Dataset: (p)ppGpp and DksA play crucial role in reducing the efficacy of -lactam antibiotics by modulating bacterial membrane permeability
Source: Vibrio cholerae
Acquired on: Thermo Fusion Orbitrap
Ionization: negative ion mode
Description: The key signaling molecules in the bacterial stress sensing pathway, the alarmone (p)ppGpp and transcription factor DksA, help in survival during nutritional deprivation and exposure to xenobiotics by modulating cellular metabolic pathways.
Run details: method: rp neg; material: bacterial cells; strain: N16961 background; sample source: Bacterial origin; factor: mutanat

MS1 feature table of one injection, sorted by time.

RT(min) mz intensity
11.31 451.0023 1.1e4
11.31 705.4717 1.0e4
11.31 253.1447 1.0e4
11.31 676.4565 1.0e4
11.31 339.0085 8.6e3
11.31 188.9980 8.6e3
11.31 367.0198 8.5e3
11.31 565.0116 8.5e3
11.31 288.9919 7.7e3
11.31 361.0101 7.1e3
11.31 397.0107 6.9e3
11.31 183.0074 6.8e3
11.31 750.5277 6.4e3
11.31 433.0481 5.9e3
11.31 596.9988 5.6e3
11.31 421.0109 5.1e3
11.34 702.4335 2.1e4
11.34 307.1951 1.9e4
11.34 349.2417 1.7e4
11.34 191.0137 1.3e4
11.34 336.9934 1.1e4
11.34 505.3325 9.8e3
11.34 279.0071 9.6e3
11.34 91.0138 9.6e3
11.34 315.0073 8.2e3
11.34 531.0089 8.0e3
11.34 173.0030 8.0e3
11.34 265.0107 8.0e3
11.34 231.0060 7.4e3
11.34 274.9962 6.9e3
11.34 429.0167 6.6e3
11.34 548.9991 6.5e3
11.34 597.0177 6.5e3
11.34 396.9914 6.1e3
11.34 557.0241 5.3e3
11.37 187.9418 2.4e4
11.37 159.0074 1.8e4
11.37 335.0137 1.4e4
11.37 283.0013 1.2e4
11.37 303.0074 1.1e4
11.37 202.9937 1.0e4
11.37 206.9887 9.6e3
11.37 233.0044 9.0e3
11.37 287.0326 8.2e3
11.37 302.9873 7.7e3
11.37 314.9883 7.5e3
11.37 449.0056 6.9e3
11.37 437.0037 6.8e3
11.37 99.0086 6.8e3
11.37 466.9963 6.6e3
11.37 235.0000 6.5e3
11.37 145.0869 6.0e3
11.37 493.0111 5.9e3
11.37 349.0131 5.7e3
11.37 90.0276 4.4e3
11.40 409.2362 2.6e4
11.40 674.4761 2.3e4
11.40 685.4818 2.0e4
11.40 778.5997 1.3e4
11.40 139.0763 1.2e4
11.40 332.9981 1.2e4
11.40 333.0183 8.4e3
11.40 547.0209 8.4e3
11.40 416.9997 8.3e3
11.40 515.0145 8.0e3
11.40 152.9968 7.7e3
11.40 732.5189 7.6e3
11.40 426.9824 7.5e3
11.40 317.0030 7.2e3
11.40 563.0327 6.8e3
11.40 529.0109 6.7e3
11.40 374.9894 6.5e3
11.40 171.0662 6.3e3
11.40 463.0018 6.1e3
11.40 399.0260 6.1e3
11.40 497.0238 5.7e3
11.40 723.4992 5.2e3
11.43 788.4781 3.4e4
11.43 305.0232 2.1e4
11.43 822.4526 1.7e4
11.43 269.2125 9.0e3
11.43 772.4676 8.9e3
11.43 583.0388 8.4e3
11.43 583.0022 7.9e3
11.43 356.9991 7.6e3
11.43 401.0418 7.2e3
11.43 502.9949 7.2e3
11.43 468.9925 6.5e3
11.43 533.0419 6.3e3
11.43 615.0083 6.1e3
11.43 469.0102 5.9e3
11.43 432.9920 5.7e3
11.43 470.9887 5.6e3
11.46 353.2157 2.4e4
11.46 256.9856 8.6e3
11.46 205.0094 7.3e3
11.46 481.0124 7.0e3
11.46 207.1027 6.7e3
11.46 734.5063 6.3e3
11.46 406.9953 6.2e3
11.46 511.0014 5.3e3
11.49 232.9319 1.2e4
11.49 344.9792 8.5e3
11.49 257.0055 7.1e3
11.49 581.0230 7.0e3
11.49 157.0505 6.1e3
11.49 163.8973 5.2e3
11.49 443.0148 5.2e3
11.49 316.9868 4.9e3
11.52 337.0294 1.6e4
11.52 744.4822 1.3e4
11.52 351.0090 1.2e4
11.52 319.0027 1.1e4
11.52 401.0058 1.1e4
11.52 286.9964 1.0e4
11.52 158.0821 7.9e3
11.52 267.0063 7.6e3
11.52 340.9842 7.6e3
11.52 337.0095 7.2e3
11.52 617.0047 6.7e3
11.52 255.0062 6.1e3
11.52 832.5349 6.1e3
11.55 223.0200 1.8e4
11.55 294.9823 1.8e4
11.55 212.9956 1.3e4
11.55 704.4880 1.3e4
11.55 255.0263 1.3e4
11.55 254.9899 1.3e4
11.55 224.9957 1.0e4
11.55 127.0011 1.0e4
11.55 369.0355 1.0e4
11.55 339.2766 8.6e3
11.55 339.1225 8.3e3
11.55 229.1083 8.2e3
11.55 464.9981 7.3e3
11.55 165.0192 7.3e3
11.55 287.0125 7.2e3
11.55 236.9957 6.4e3
11.55 337.5437 5.8e3
11.57 117.9189 2.2e4
11.57 475.1749 1.9e4
11.57 251.0926 1.4e4
11.57 320.9981 1.3e4
11.57 94.9948 1.3e4
11.57 718.4202 9.7e3
11.57 272.9806 9.0e3
11.57 221.0043 8.2e3
11.57 757.4830 7.9e3
11.57 204.9894 6.9e3
11.57 415.0211 6.7e3
11.57 347.0136 6.2e3
11.57 236.9793 4.5e3
11.60 796.4366 1.6e4
11.60 353.0043 1.4e4
11.60 304.9868 1.1e4
11.60 397.1588 1.0e4
11.60 236.9993 1.0e4
11.60 338.9885 1.0e4
11.60 207.0050 9.7e3
11.60 142.9924 8.5e3
11.60 269.0057 8.1e3
11.60 128.9967 8.0e3
11.60 174.9987 6.9e3
11.60 220.9844 6.0e3
11.60 231.0059 5.5e3
11.63 303.2000 2.3e4
11.63 623.5373 2.1e4
11.63 180.9893 2.0e4
11.63 440.1510 1.6e4
11.63 424.1777 1.6e4
11.63 723.4574 1.3e4
11.63 419.0324 1.1e4
11.63 114.9896 8.1e3
11.63 248.9220 6.5e3
11.63 759.4433 6.3e3
11.66 183.0662 3.4e4
11.66 173.9261 2.2e4
11.66 855.4623 1.7e4
11.66 367.2314 1.6e4
11.66 218.9888 1.3e4
11.66 386.9900 1.1e4
11.66 517.0107 7.9e3
11.66 567.0074 7.3e3
11.66 131.9473 6.8e3
11.66 760.3866 6.8e3
11.66 224.9992 6.6e3
11.66 531.0262 6.6e3
11.66 613.0296 6.5e3
11.66 317.0231 6.1e3
11.69 761.4982 1.4e4
11.69 368.9996 1.4e4
11.69 250.9950 1.3e4
11.69 148.9187 1.2e4
11.69 469.1581 1.2e4
11.69 230.9862 9.5e3
11.69 774.4423 7.9e3
11.69 130.9288 7.4e3
11.69 137.0355 6.7e3
11.69 348.9929 6.1e3
11.69 447.1438 6.1e3
11.69 471.0084 5.9e3
11.72 128.9496 2.5e4
11.72 114.9339 2.1e4
11.72 693.4736 2.1e4
11.72 168.9893 2.1e4
11.72 129.9362 1.9e4
11.72 785.4587 1.7e4
11.72 759.5185 1.6e4
11.72 744.5570 1.5e4
11.72 700.4920 1.4e4
11.72 228.9636 1.1e4
11.72 789.4808 1.1e4
11.72 881.4779 9.7e3
11.72 790.4189 9.4e3
11.72 391.2257 9.4e3
11.72 380.1597 9.0e3
11.72 433.0115 8.3e3
11.72 272.9591 7.9e3
11.72 777.4464 7.9e3
11.72 804.4651 7.7e3
11.72 413.0054 6.7e3
11.75 98.9390 2.3e4
11.75 146.9232 2.2e4
11.75 192.9894 1.7e4
11.75 133.9234 1.6e4
11.75 245.0018 1.6e4
11.75 102.9318 1.5e4
11.75 132.9424 1.5e4
11.75 155.0097 1.4e4
11.75 190.9937 1.4e4
11.75 118.9924 1.2e4
11.75 200.9980 1.2e4
11.75 91.0140 1.1e4
11.75 145.9234 1.0e4
11.75 354.9835 8.4e3
11.75 468.9928 6.8e3
11.75 127.0147 5.7e3
11.78 735.4823 2.4e4
11.78 777.5043 1.7e4
11.78 365.1406 1.6e4
11.78 133.0080 7.8e3
11.78 144.0665 5.3e3
11.81 844.4665 3.3e4
11.81 850.4830 2.0e4
11.81 148.9496 1.9e4
11.81 797.4386 1.7e4
11.81 772.4679 1.4e4
11.81 870.5275 9.0e3
11.81 114.9896 8.9e3
11.81 150.9467 8.8e3
11.81 427.1112 7.5e3
11.81 839.4847 7.1e3
11.84 912.4543 1.6e4
11.84 418.8947 1.4e4
11.84 91.0131 1.3e4
11.84 222.9836 1.2e4
11.84 875.4610 1.2e4
11.84 455.1424 1.1e4
11.84 554.8697 1.1e4
11.84 799.4867 1.0e4
11.84 212.9792 9.2e3
11.84 410.1620 7.9e3
11.84 218.9344 7.0e3
11.87 356.9241 3.3e4
11.87 424.9116 2.3e4
11.87 82.9540 2.1e4
11.87 825.4697 1.9e4
11.87 849.4452 1.8e4
11.87 164.8361 1.8e4
11.87 486.8820 1.4e4
11.87 322.8870 9.8e3
11.87 227.9668 9.5e3
11.87 154.8984 9.5e3
11.87 172.8679 8.9e3
11.87 773.4381 8.1e3
11.90 873.4907 2.8e4
11.90 362.8727 2.6e4
11.90 175.9686 2.4e4
11.90 187.8610 2.3e4
11.90 218.9824 1.7e4
11.90 233.8612 1.5e4
11.90 170.8708 1.4e4
11.90 308.9071 1.3e4
11.90 441.1267 1.3e4
11.90 632.8176 1.2e4
11.90 296.8825 1.2e4
11.90 163.8973 1.2e4
11.90 373.9141 1.1e4
11.90 813.4689 1.1e4
11.90 451.8623 9.8e3
11.90 150.9987 9.8e3
11.90 700.8056 9.4e3
11.90 246.9366 9.3e3
11.90 119.9074 8.7e3
11.90 560.8182 8.7e3
11.90 84.9510 8.0e3
11.90 509.1142 6.5e3
11.93 138.8691 3.0e4
11.93 305.9268 2.8e4
11.93 138.8708 2.7e4
11.93 638.8345 2.6e4
11.93 328.8807 2.3e4
11.93 430.8603 2.2e4
11.93 182.8609 2.0e4
11.93 498.8478 1.9e4
11.93 140.8678 1.7e4
11.93 184.8578 1.7e4
11.93 144.9039 1.2e4
11.93 587.8374 1.2e4
11.93 318.8519 1.2e4
11.93 183.9145 1.2e4
11.93 706.8220 1.2e4
11.93 519.8497 1.1e4
11.93 205.8397 1.1e4
11.93 311.8756 1.0e4
11.93 286.9699 1.0e4
11.93 114.9896 1.0e4
11.93 396.1464 9.8e3
11.93 432.8573 9.8e3
11.93 207.8368 9.5e3
11.93 396.8682 9.3e3
11.93 290.8736 9.2e3
11.93 364.8698 8.8e3
11.93 447.8506 8.6e3
11.93 492.8308 8.3e3
11.93 320.8865 8.2e3
11.93 201.8893 8.0e3
11.93 279.8668 7.6e3
11.93 390.8745 6.6e3
11.93 322.9171 6.3e3
11.93 280.9050 5.8e3
11.96 181.9174 3.2e4
11.96 182.8588 2.9e4
11.96 199.8489 2.7e4
11.96 200.9196 2.7e4
11.96 525.8666 2.4e4
11.96 266.9103 2.1e4
11.96 190.8908 1.8e4
11.96 234.9119 1.7e4
11.96 249.9050 1.7e4
11.96 201.8481 1.6e4
11.96 338.8941 1.5e4
11.96 189.8580 1.4e4
11.96 278.9078 1.4e4
11.96 216.9372 1.3e4
11.96 330.8776 1.2e4
11.96 92.9278 1.2e4
11.96 260.9023 1.1e4
11.96 167.9317 1.1e4
11.96 320.8489 1.0e4
11.96 112.9397 9.5e3
11.96 469.2843 9.2e3
11.96 515.8380 8.1e3
11.96 319.8896 7.6e3
11.96 379.8631 7.6e3
11.96 332.8765 7.1e3
11.96 386.8393 6.6e3
11.96 281.8638 6.1e3
11.96 398.8651 5.7e3
11.96 458.8617 5.4e3
11.99 871.4749 2.1e4
11.99 188.8938 1.9e4
11.99 199.8510 1.8e4
11.99 899.5064 1.5e4
11.99 110.9428 1.4e4
11.99 874.4942 1.3e4
11.99 302.8994 1.3e4
11.99 328.8896 8.5e3
11.99 474.8691 8.5e3
11.99 464.8556 8.3e3
11.99 532.8430 8.2e3
11.99 358.8610 6.7e3
12.02 457.8793 2.8e4
12.02 156.9296 2.7e4
12.02 545.2291 2.3e4
12.02 385.8800 1.8e4
12.02 593.8542 1.6e4
12.02 158.9284 1.6e4
12.02 456.8626 1.5e4
12.02 225.9267 1.4e4
12.02 566.8353 1.3e4
12.02 370.8869 1.2e4
12.02 388.8748 9.4e3
12.02 634.8226 9.3e3
12.02 627.2812 9.0e3
12.02 655.8245 7.0e3
12.02 583.8251 6.8e3
12.02 205.8840 6.4e3
12.05 644.8515 2.0e4
12.05 614.2737 1.9e4
12.05 402.8851 1.9e4
12.05 185.9112 1.8e4
12.05 202.9184 1.7e4
12.05 571.2446 1.6e4
12.05 317.8925 1.6e4
12.05 492.8989 1.5e4
12.05 524.8502 1.5e4
12.05 412.8992 1.3e4
12.05 268.9072 1.2e4
12.05 406.8813 1.1e4
